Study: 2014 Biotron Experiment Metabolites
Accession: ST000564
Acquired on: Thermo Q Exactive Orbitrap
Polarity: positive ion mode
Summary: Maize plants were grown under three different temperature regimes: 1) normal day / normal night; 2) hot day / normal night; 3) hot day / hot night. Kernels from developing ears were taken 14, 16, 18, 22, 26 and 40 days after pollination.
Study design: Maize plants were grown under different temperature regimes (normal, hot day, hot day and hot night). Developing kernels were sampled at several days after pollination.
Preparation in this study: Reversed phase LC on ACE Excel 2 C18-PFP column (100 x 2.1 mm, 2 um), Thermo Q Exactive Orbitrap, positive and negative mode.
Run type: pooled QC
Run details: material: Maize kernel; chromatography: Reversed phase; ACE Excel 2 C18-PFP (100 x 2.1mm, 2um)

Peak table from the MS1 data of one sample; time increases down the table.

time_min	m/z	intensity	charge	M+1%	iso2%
6.05	89.108	1.0e5	-	-	-
6.07	156.966	1.4e5	-	-	-
6.07	101.528	1.4e5	-	-	-
6.08	122.548	1.3e6	-	-	-
6.08	123.049	1.1e5	-	-	-
6.08	110.522	1.1e5	-	-	-
6.08	82.023	9.0e4	-	-	-
6.09	137.987	3.2e5	-	-	-
6.09	99.014	1.4e5	-	-	-
6.10	132.004	3.7e5	-	-	-
6.10	158.003	4.5e5	-	-	-
6.13	199.996	2.6e5	-	-	-
6.13	110.522	1.2e5	-	-	-
6.14	186.957	8.6e5	-	-	-
6.14	235.962	9.7e4	-	-	-
6.14	146.982	8.3e4	-	-	-
6.16	110.522	1.7e5	-	-	-
6.17	131.975	2.0e5	-	-	-
6.19	70.013	6.3e5	-	-	-
6.19	124.040	9.1e4	-	-	-
6.19	82.023	8.1e4	-	-	-
6.19	151.036	3.1e5	-	-	-
6.19	89.507	2.5e5	-	-	-
6.20	177.958	1.0e5	-	-	-
6.21	110.522	1.8e5	-	-	-
6.21	108.518	7.9e4	-	-	-
6.23	91.025	1.4e5	-	-	-
6.24	91.028	7.9e5	-	-	-
6.24	126.990	8.9e4	-	-	-
6.24	84.082	7.8e4	-	-	-
6.24	123.056	8.0e4	-	-	-
6.24	132.102	7.6e4	-	-	-
6.26	229.155	2.8e5	1	12	-
6.26	89.507	2.8e5	-	-	-
6.27	137.046	7.5e4	-	-	-
6.27	113.964	5.8e5	-	-	-
6.27	83.537	7.7e4	-	-	-
6.28	119.001	2.4e5	-	-	-
6.29	92.523	3.2e5	-	-	-
6.29	91.525	9.1e4	-	-	-
6.32	70.013	5.4e5	-	-	-
6.32	100.033	3.4e5	-	-	-
6.32	110.522	2.6e5	-	-	-
6.33	123.056	8.7e4	-	-	-
6.34	73.066	2.1e5	-	-	-
6.34	82.023	1.2e5	-	-	-
6.34	89.507	3.2e5	-	-	-
6.34	333.569	2.1e5	2	25	-
6.34	279.101	9.0e4	-	-	-
6.35	70.013	6.3e5	-	-	-
6.36	149.060	1.0e5	-	-	-
6.36	123.056	7.9e4	-	-	-
6.37	188.549	9.0e4	-	-	-
6.38	152.057	4.6e5	1	5	-
6.38	306.081	1.6e5	-	-	-
6.38	100.033	3.9e5	-	-	-
6.41	70.013	5.9e5	-	-	-
6.41	100.511	2.1e5	-	-	-
6.41	241.154	1.6e5	1	15	-
6.43	173.079	1.3e5	-	-	-
6.44	110.522	3.7e5	-	-	-
6.44	100.029	1.3e5	-	-	-
6.44	123.056	7.6e4	-	-	-
6.45	102.128	1.2e5	-	-	-
6.45	172.957	1.2e5	-	-	-
6.45	116.002	8.9e4	-	-	-
6.47	82.538	4.4e5	-	-	-
6.47	99.513	4.6e5	-	-	-
6.47	193.989	1.6e5	-	-	-
6.47	176.140	9.6e4	-	-	-
6.50	70.013	5.4e5	-	-	-
6.50	90.507	1.0e5	-	-	-
6.52	90.507	9.7e4	-	-	-
6.52	108.537	8.4e4	-	-	-
6.52	183.004	7.6e4	-	-	-
6.52	146.118	1.4e5	-	-	-
6.54	167.495	8.8e4	-	-	-
6.54	122.061	8.3e4	-	-	-
6.55	89.507	4.8e5	-	-	-
6.56	70.013	5.3e5	-	-	-
6.56	98.014	1.6e5	-	-	-
6.57	124.037	1.1e5	-	-	-
6.57	123.056	8.0e4	-	-	-
6.58	81.518	1.5e5	-	-	-
6.59	464.082	1.3e5	-	-	-
6.62	70.013	5.1e5	-	-	-
6.62	89.507	5.8e5	-	-	-
6.62	110.522	4.8e5	-	-	-
6.62	138.055	1.4e5	-	-	-
6.62	108.081	8.2e4	-	-	-
6.63	123.049	1.6e5	-	-	-
6.63	164.074	1.3e5	-	-	-
6.64	538.127	4.3e5	1	24	7
6.64	204.087	3.9e5	-	-	-
6.64	288.541	2.5e5	2	19	-
6.64	186.076	1.0e5	-	-	-
6.65	110.522	4.7e5	-	-	-
6.66	70.013	4.6e5	-	-	-
6.66	123.049	1.4e5	1	15	-
6.66	265.091	7.9e4	-	-	-
